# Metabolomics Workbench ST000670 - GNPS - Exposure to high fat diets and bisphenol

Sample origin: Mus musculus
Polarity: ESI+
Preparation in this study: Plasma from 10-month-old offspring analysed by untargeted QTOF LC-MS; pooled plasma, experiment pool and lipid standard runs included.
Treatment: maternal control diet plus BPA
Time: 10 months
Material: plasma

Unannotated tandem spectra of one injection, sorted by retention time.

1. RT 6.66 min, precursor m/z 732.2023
184.0726 ... 100
185.0752 ... 10
714.5999 ... 2

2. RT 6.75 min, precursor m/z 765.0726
124.9990 ... 6
184.0731 ... 100
185.0764 ... 8
186.0770 ... 7
478.3257 ... 3
496.3348 ... 5
504.3425 ... 3
577.5215 ... 3
579.5348 ... 5
580.5389 ... 7
760.5836 ... 56

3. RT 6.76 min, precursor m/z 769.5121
184.0735 ... 100
185.0761 ... 9
628.5352 ... 2
760.5856 ... 85
761.5883 ... 58
762.5909 ... 4
767.1285 ... 2

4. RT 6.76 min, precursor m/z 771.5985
184.0728 ... 42
185.0756 ... 5
504.3407 ... 2
577.5165 ... 3
599.5004 ... 7
723.4904 ... 10
724.4918 ... 2
760.5844 ... 100
761.5878 ... 35
762.5854 ... 3
769.5930 ... 64
771.5990 ... 52

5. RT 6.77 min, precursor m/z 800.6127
184.0729 ... 24
185.0758 ... 3
798.5988 ... 100
800.6066 ... 66

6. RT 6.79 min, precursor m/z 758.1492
184.0731 ... 100
724.5276 ... 2
744.5891 ... 60
756.1434 ... 2

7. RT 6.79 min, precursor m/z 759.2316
184.0732 ... 100
185.0754 ... 7
744.5909 ... 4

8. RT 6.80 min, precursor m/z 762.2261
124.9997 ... 4
184.0731 ... 100
185.0759 ... 30
186.0776 ... 9
760.1458 ... 4

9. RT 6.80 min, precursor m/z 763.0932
124.9991 ... 3
184.0734 ... 100
185.0761 ... 28
186.0773 ... 13

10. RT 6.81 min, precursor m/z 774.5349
124.9988 ... 2
184.0724 ... 86
185.0762 ... 25
186.0771 ... 13
385.2738 ... 10
390.2773 ... 4
633.5282 ... 2
762.5889 ... 100
763.5938 ... 97
774.5396 ... 12

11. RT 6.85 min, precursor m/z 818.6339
184.0725 ... 32
185.0756 ... 4
186.0771 ... 3
760.5831 ... 100
763.5917 ... 52
786.6024 ... 3
810.5975 ... 2

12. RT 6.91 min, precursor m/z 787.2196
86.0974 ... 3
124.9996 ... 7
184.0729 ... 100
184.9602 ... 5
185.0752 ... 19
524.3698 ... 2
785.0820 ... 9

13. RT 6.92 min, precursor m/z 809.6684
124.9990 ... 2
184.0735 ... 100
626.5198 ... 2
651.5338 ... 6
750.5144 ... 4
786.6000 ... 5
792.5667 ... 8
808.0029 ... 3

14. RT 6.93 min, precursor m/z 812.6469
124.9997 ... 3
184.0735 ... 100
185.0762 ... 37
186.0778 ... 16
810.0038 ... 10
810.6002 ... 6

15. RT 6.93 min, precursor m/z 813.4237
184.0733 ... 100
185.0760 ... 32
186.0774 ... 18
811.0049 ... 5

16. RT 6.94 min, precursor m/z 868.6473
184.0726 ... 28
786.5941 ... 2
787.5992 ... 2
808.5798 ... 3
810.6010 ... 100
811.6035 ... 16
812.6097 ... 17
813.6082 ... 36
820.6190 ... 68
832.5816 ... 3
868.6552 ... 17

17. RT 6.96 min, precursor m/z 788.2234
86.0973 ... 2
124.9996 ... 5
184.0732 ... 100
185.0760 ... 34
186.0775 ... 10
785.0769 ... 2
786.0803 ... 6

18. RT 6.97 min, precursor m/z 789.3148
124.9997 ... 2
184.0737 ... 100
185.0765 ... 33
186.0777 ... 19
787.0836 ... 4

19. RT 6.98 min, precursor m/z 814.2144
124.9993 ... 3
184.0730 ... 100
185.0761 ... 31
186.0774 ... 20
187.0802 ... 3
788.6083 ... 8
789.6096 ... 66
812.0120 ... 3

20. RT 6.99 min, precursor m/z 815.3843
124.9995 ... 2
184.0725 ... 87
185.0760 ... 31
186.0768 ... 24
187.0809 ... 6
786.6008 ... 4
810.6011 ... 5
812.0032 ... 4
813.6132 ... 100

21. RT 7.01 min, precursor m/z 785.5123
184.0731 ... 100
185.0760 ... 7
603.5342 ... 72
744.5543 ... 36

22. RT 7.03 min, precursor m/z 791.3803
184.0731 ... 100
185.0763 ... 50
186.0773 ... 55
187.0813 ... 13
188.0819 ... 5
610.5782 ... 4
611.5803 ... 6
628.5849 ... 7
629.5878 ... 14
786.6027 ... 5
787.6119 ... 5
788.0752 ... 4
789.0793 ... 5
789.6122 ... 17

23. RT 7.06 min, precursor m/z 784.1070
184.0731 ... 100
185.0752 ... 3
760.5797 ... 2
774.5992 ... 96
782.0788 ... 3
782.5690 ... 3

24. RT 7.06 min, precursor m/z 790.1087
124.9992 ... 3
184.0729 ... 100
185.0760 ... 33
186.0773 ... 27
187.0800 ... 5
783.5682 ... 6
784.5823 ... 80
786.5963 ... 5
787.6030 ... 3
788.6070 ... 2

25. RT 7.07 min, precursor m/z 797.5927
184.0730 ... 72
185.0759 ... 5
186.0772 ... 3
502.3309 ... 3
603.5335 ... 3
625.5156 ... 10
626.5220 ... 2
749.5067 ... 13
750.5128 ... 3
786.5989 ... 100
787.6025 ... 25
789.6049 ... 50
790.6117 ... 36

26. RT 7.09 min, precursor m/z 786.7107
86.0975 ... 3
124.9997 ... 8
184.0729 ... 100
184.8504 ... 3
184.8633 ... 5
184.9593 ... 8
185.0654 ... 7
185.1669 ... 6
186.7772 ... 2
502.3279 ... 3
524.3699 ... 7
603.5325 ... 2
784.0826 ... 22

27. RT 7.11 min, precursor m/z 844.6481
184.0726 ... 14
786.6009 ... 100
820.6184 ... 14
844.6512 ... 20

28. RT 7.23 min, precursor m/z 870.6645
184.0733 ... 53
812.6158 ... 73
836.6168 ... 100
870.6664 ... 18

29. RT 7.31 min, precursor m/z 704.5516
184.0716 ... 7
269.2269 ... 4
287.2386 ... 5
337.2737 ... 38
361.2717 ... 5
413.3409 ... 2
563.5392 ... 100
605.3156 ... 13
623.5052 ... 13
641.5126 ... 16
658.4589 ... 2
658.5381 ... 35
704.5600 ... 99

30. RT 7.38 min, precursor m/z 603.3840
88.1101 ... 3
149.0224 ... 43
167.0316 ... 6
209.0790 ... 10
279.1574 ... 13
279.1858 ... 2
391.2834 ... 26
537.3413 ... 42
537.3920 ... 100

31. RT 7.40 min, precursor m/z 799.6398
184.0728 ... 37
185.0757 ... 2
655.5657 ... 4
751.5217 ... 2
788.6138 ... 23
789.6177 ... 6
796.6207 ... 100
799.6346 ... 44

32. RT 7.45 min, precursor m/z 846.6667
184.0728 ... 16
788.6158 ... 100
790.6222 ... 9
846.6647 ... 21

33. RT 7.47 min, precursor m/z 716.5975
184.0727 ... 7
215.1429 ... 5
223.0514 ... 16
241.0613 ... 4
243.1737 ... 2
271.2038 ... 9
279.1141 ... 37
297.1262 ... 5
305.0315 ... 3
335.1763 ... 11
343.0848 ... 5
361.0955 ... 3
437.1273 ... 2
493.1870 ... 4
549.2512 ... 4
605.3140 ... 100
716.5936 ... 15

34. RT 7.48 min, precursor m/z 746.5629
184.0725 ... 13
579.5330 ... 46
605.5492 ... 100
720.5540 ... 13

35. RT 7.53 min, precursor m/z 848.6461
184.0730 ... 20
185.0766 ... 1
639.5712 ... 9
721.4825 ... 1
780.5768 ... 19
789.5445 ... 1
789.6218 ... 4
790.6232 ... 32
810.5947 ... 2
845.9379 ... 1
848.6548 ... 100

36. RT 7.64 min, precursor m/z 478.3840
88.0761 ... 4
88.1124 ... 100
149.0225 ... 15
167.0352 ... 5
279.1577 ... 6
391.2840 ... 34
391.3099 ... 3
436.3401 ... 51
436.3687 ... 7
436.4351 ... 3
461.2885 ... 6

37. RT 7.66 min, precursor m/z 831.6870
184.0728 ... 28
387.2887 ... 17
392.2918 ... 6
465.3433 ... 4
575.5029 ... 3
610.5337 ... 2
637.5543 ... 8
648.4991 ... 3
669.6583 ... 4
743.6260 ... 2
772.5043 ... 5
773.6345 ... 5
778.5781 ... 79
813.6877 ... 2
828.9891 ... 2
831.6829 ... 100

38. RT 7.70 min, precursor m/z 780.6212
184.0728 ... 6
389.3049 ... 53
392.2928 ... 22
512.3112 ... 3
597.4841 ... 7
639.5703 ... 63
721.4846 ... 12
750.5575 ... 100

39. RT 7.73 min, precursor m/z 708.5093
439.2018 ... 3
495.2657 ... 14
496.2695 ... 1
497.2695 ... 1
551.3303 ... 20
553.3391 ... 2
567.5629 ... 1
601.5236 ... 2
607.3933 ... 26
609.3907 ... 1
609.4113 ... 2
663.4540 ... 64
665.4589 ... 6
665.5106 ... 10
667.2435 ... 2
685.4340 ... 60
708.5114 ... 100

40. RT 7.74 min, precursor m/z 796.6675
184.0731 ... 51
250.2531 ... 7
264.2671 ... 6
495.2647 ... 3
551.3270 ... 10
598.5953 ... 6
607.3934 ... 12
616.6033 ... 15
655.5896 ... 3
663.4538 ... 22
685.4310 ... 7
708.5125 ... 26
737.5529 ... 4
764.5969 ... 73
764.6624 ... 2
772.6169 ... 100
778.6605 ... 32
784.5762 ... 3

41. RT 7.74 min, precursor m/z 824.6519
184.0732 ... 13
616.5964 ... 1
638.5852 ... 6
641.5463 ... 2
761.4187 ... 1
762.5773 ... 9
763.6025 ... 1
764.5652 ... 1
764.6022 ... 1
765.5396 ... 3
772.6178 ... 2
778.6539 ... 2
796.6219 ... 8
808.5754 ... 1
821.5779 ... 1
821.6509 ... 36
821.9982 ... 1
824.6462 ... 100

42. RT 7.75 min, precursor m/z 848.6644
184.0726 ... 16
641.5423 ... 3
761.5869 ... 2
762.5804 ... 3
765.5392 ... 4
790.6205 ... 8
796.6191 ... 3
821.6499 ... 13
824.6474 ... 100
848.6533 ... 87

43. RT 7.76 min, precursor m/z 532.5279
55.0208 ... 5
89.0069 ... 3
89.0609 ... 5
115.0188 ... 6
133.0850 ... 2
143.0155 ... 46
151.0957 ... 53
161.0212 ... 3
329.2123 ... 37
383.3320 ... 100
515.3511 ... 5
515.3741 ... 3
515.4130 ... 66
532.5328 ... 48

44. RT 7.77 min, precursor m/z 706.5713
440.2033 ... 5
495.2706 ... 6
496.2685 ... 23
515.4205 ... 5
551.3389 ... 4
552.3301 ... 11
565.5591 ... 46
565.6039 ... 5
608.3934 ... 25
617.1824 ... 3
641.5117 ... 100
641.5560 ... 4
664.4562 ... 74
664.5884 ... 19
677.5191 ... 3
677.5505 ... 3
677.5931 ... 19
706.5765 ... 60

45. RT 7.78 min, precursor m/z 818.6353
184.0731 ... 18
760.5861 ... 7
762.6037 ... 8
799.6682 ... 24
802.6320 ... 100
818.6399 ... 13

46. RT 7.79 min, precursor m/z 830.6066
184.0722 ... 23
385.2744 ... 20
446.3404 ... 12
630.6075 ... 11
648.6243 ... 6
666.6358 ... 19
689.5876 ... 10
760.5834 ... 29
762.5878 ... 17
799.6271 ... 7
799.6711 ... 21
802.6305 ... 100
810.6896 ... 6
818.6360 ... 10
818.6592 ... 22
828.5605 ... 24
828.6583 ... 64
830.5983 ... 98

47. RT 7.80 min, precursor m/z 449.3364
59.0625 ... 100
149.0226 ... 28
167.0338 ... 10
391.2874 ... 52
436.3180 ... 8
436.3421 ... 53
449.3392 ... 10

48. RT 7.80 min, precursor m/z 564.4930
57.0744 ... 23
137.0604 ... 5
149.0248 ... 3
277.1828 ... 7
279.1542 ... 4
391.2852 ... 59
435.3455 ... 14
436.3466 ... 66
449.3318 ... 51
463.4113 ... 19
519.4797 ... 100
547.4692 ... 68
564.4922 ... 44

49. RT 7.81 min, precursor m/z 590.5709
89.0613 ... 12
133.0867 ... 22
165.1267 ... 8
195.1238 ... 75
205.2067 ... 9
249.1800 ... 19
391.2715 ... 4
436.3561 ... 4
463.4393 ... 4
519.4764 ... 56
529.4622 ... 96
547.4631 ... 29
547.4824 ... 7
564.3678 ... 10
564.4975 ... 85
588.6898 ... 5
590.5656 ... 100

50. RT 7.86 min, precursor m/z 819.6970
184.0727 ... 7
626.5816 ... 16
636.6263 ... 3
668.6007 ... 3
750.5767 ... 32
760.6157 ... 9
761.5841 ... 8
787.6620 ... 9
809.5917 ... 27
809.6464 ... 100
819.6894 ... 68

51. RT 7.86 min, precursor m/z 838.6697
184.0719 ... 49
626.5810 ... 3
636.6273 ... 6
654.6060 ... 5
655.6057 ... 7
750.5797 ... 8
760.6131 ... 16
761.5850 ... 13
778.5912 ... 4
779.5992 ... 24
780.5891 ... 2
809.5889 ... 9
809.6495 ... 28
819.5398 ... 2
819.6889 ... 100
820.1540 ... 4
835.6599 ... 2

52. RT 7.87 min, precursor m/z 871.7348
184.0725 ... 23
782.5628 ... 3
813.6819 ... 100
838.6309 ... 4
840.6436 ... 48
871.7322 ... 14

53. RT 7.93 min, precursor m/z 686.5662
135.1160 ... 2
265.2521 ... 2
295.2431 ... 8
313.2508 ... 11
339.2895 ... 100
387.2905 ... 13
651.5314 ... 25
669.5424 ... 18
686.5740 ... 83

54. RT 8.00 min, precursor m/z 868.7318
184.0726 ... 11
264.2682 ... 12
612.6052 ... 7
627.5261 ... 2
627.5764 ... 2
630.6182 ... 21
669.6047 ... 2
751.5227 ... 4
751.5728 ... 4
792.6696 ... 48
810.5970 ... 100
810.6758 ... 13
868.7308 ... 60

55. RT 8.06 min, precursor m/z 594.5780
143.0155 ... 18
236.2342 ... 12
252.2697 ... 6
264.2684 ... 27
279.1542 ... 7
301.1406 ... 7
301.1519 ... 10
329.2135 ... 32
369.3533 ... 10
391.2848 ... 23
413.2653 ... 100
413.3032 ... 5
413.3217 ... 11
515.4149 ... 92
532.4024 ... 11
558.5578 ... 9
576.5695 ... 59
594.5858 ... 15

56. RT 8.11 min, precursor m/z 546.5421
151.0950 ... 26
347.3140 ... 5
403.2265 ... 4
463.4930 ... 2
529.4043 ... 5
537.3491 ... 4
537.3945 ... 100
546.5468 ... 44

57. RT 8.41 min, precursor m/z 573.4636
59.0624 ... 52
245.2550 ... 1
313.2748 ... 5
314.2759 ... 5
430.3849 ... 1
515.3373 ... 2
538.5267 ... 16
556.4027 ... 2
556.5302 ... 5
573.4650 ... 100

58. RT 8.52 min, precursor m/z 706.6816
59.0624 ... 16
264.2691 ... 1
495.2646 ... 1
551.3289 ... 1
607.3898 ... 2
612.6095 ... 1
630.6191 ... 3
648.6254 ... 1
662.6450 ... 1
663.4522 ... 4
670.6115 ... 12
680.5740 ... 1
680.6658 ... 15
706.6827 ... 100

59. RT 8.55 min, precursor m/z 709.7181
88.1122 ... 10
552.3373 ... 2
604.6013 ... 6
616.1732 ... 11
622.6149 ... 3
632.6332 ... 2
644.5942 ... 20
645.5469 ... 16
645.5990 ... 24
664.4583 ... 4
676.4854 ... 2
676.6203 ... 100
709.7134 ... 32

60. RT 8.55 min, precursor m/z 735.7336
88.1120 ... 40
184.0734 ... 5
264.2690 ... 7
552.3323 ... 3
604.5934 ... 3
622.6166 ... 3
630.6194 ... 21
644.5997 ... 7
645.5416 ... 5
645.5967 ... 8
648.6289 ... 9
664.4499 ... 4
676.6211 ... 25
709.5284 ... 3
709.5989 ... 5
709.6593 ... 3
709.7145 ... 23
735.7345 ... 100

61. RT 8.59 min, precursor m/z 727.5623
359.2174 ... 7
367.3190 ... 2
369.3475 ... 2
630.6165 ... 4
631.5621 ... 5
666.6060 ... 3
669.4514 ... 3
671.5623 ... 28
671.6120 ... 90
727.5624 ... 100

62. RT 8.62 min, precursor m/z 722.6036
147.1160 ... 3
149.1324 ... 2
161.1316 ... 2
179.1761 ... 3
233.2250 ... 2
243.2098 ... 2
282.2780 ... 4
301.1383 ... 4
301.2188 ... 5
319.2258 ... 11
363.1718 ... 4
369.3511 ... 100
413.2650 ... 42
492.4036 ... 6
669.5582 ... 3
687.5715 ... 9
705.4988 ... 9
722.6064 ... 47

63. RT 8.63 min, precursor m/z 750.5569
88.1120 ... 11
310.3059 ... 5
369.3506 ... 26
370.3484 ... 5
687.5665 ... 4
705.4935 ... 9
705.5807 ... 4
722.4886 ... 5
722.5215 ... 4
722.5957 ... 15
739.3917 ... 3
739.4513 ... 3
739.5410 ... 8
739.5685 ... 16
739.5971 ... 3
739.6301 ... 55
739.7089 ... 3
750.5576 ... 100

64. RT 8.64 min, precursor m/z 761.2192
184.0725 ... 49
185.0756 ... 5
299.0607 ... 6
300.0634 ... 5
301.0579 ... 3
361.0222 ... 2
369.3532 ... 5
504.1102 ... 2
506.1047 ... 6
620.6042 ... 2
722.6227 ... 4
739.5508 ... 5
739.6359 ... 9
750.5531 ... 43
750.6375 ... 20
750.7460 ... 2
759.1534 ... 3
761.2178 ... 100

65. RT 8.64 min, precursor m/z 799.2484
59.0620 ... 3
184.0724 ... 15
299.0596 ... 3
300.0622 ... 4
391.2861 ... 8
392.2890 ... 7
620.5982 ... 3
750.5592 ... 6
750.6319 ... 4
760.5863 ... 14
761.2203 ... 51
761.5888 ... 100
799.2431 ... 17

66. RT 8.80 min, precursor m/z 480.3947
88.1125 ... 59
89.1146 ... 25
193.0863 ... 4
204.1333 ... 3
307.2896 ... 3
307.3079 ... 5
319.2270 ... 3
411.3526 ... 4
427.3731 ... 9
428.3271 ... 4
428.3651 ... 4
429.3718 ... 100
445.2416 ... 13
445.2875 ... 7
445.3163 ... 4
445.3680 ... 37
445.4459 ... 3
480.3960 ... 27

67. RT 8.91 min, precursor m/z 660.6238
252.2714 ... 1
264.2680 ... 13
282.2774 ... 2
602.6224 ... 1
614.6264 ... 4
632.6335 ... 38
650.5679 ... 1
650.6436 ... 8
660.6266 ... 100

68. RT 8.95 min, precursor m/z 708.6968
59.0623 ... 23
579.5339 ... 26
632.6333 ... 2
672.6235 ... 100
694.5273 ... 3
708.6981 ... 100

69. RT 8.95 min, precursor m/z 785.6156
184.0728 ... 9
264.2699 ... 3
310.3109 ... 2
579.5353 ... 16
607.3905 ... 3
632.6401 ... 5
672.6277 ... 50
694.5404 ... 2
708.5123 ... 4
708.6043 ... 3
708.6962 ... 100
768.5469 ... 2

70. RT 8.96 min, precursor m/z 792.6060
88.1124 ... 5
184.0732 ... 22
185.0774 ... 8
310.3089 ... 8
361.2754 ... 6
413.2834 ... 4
579.5281 ... 16
632.6343 ... 8
663.4553 ... 4
672.6258 ... 54
706.4128 ... 4
708.6978 ... 100
750.6478 ... 4
775.6998 ... 6
785.5901 ... 93
785.6620 ... 12
786.6142 ... 5
792.6021 ... 47

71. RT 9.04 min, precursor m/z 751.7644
88.1122 ... 4
102.1270 ... 3
264.2690 ... 6
614.6249 ... 2
632.5686 ... 5
632.6331 ... 24
694.3535 ... 3
709.3800 ... 5
710.3831 ... 100
711.3789 ... 41
751.7647 ... 17

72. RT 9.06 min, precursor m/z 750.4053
88.1125 ... 3
492.4077 ... 5
709.3789 ... 100
750.4061 ... 16

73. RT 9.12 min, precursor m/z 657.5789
266.2829 ... 4
284.2932 ... 5
302.3063 ... 2
337.2729 ... 5
368.3876 ... 7
592.3757 ... 2
616.6340 ... 5
617.5887 ... 12
634.6488 ... 73
635.5980 ... 6
647.4573 ... 4
652.6622 ... 77
657.5785 ... 100

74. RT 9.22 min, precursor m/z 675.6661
360.3530 ... 73
640.6295 ... 100
658.6395 ... 3
675.6669 ... 23
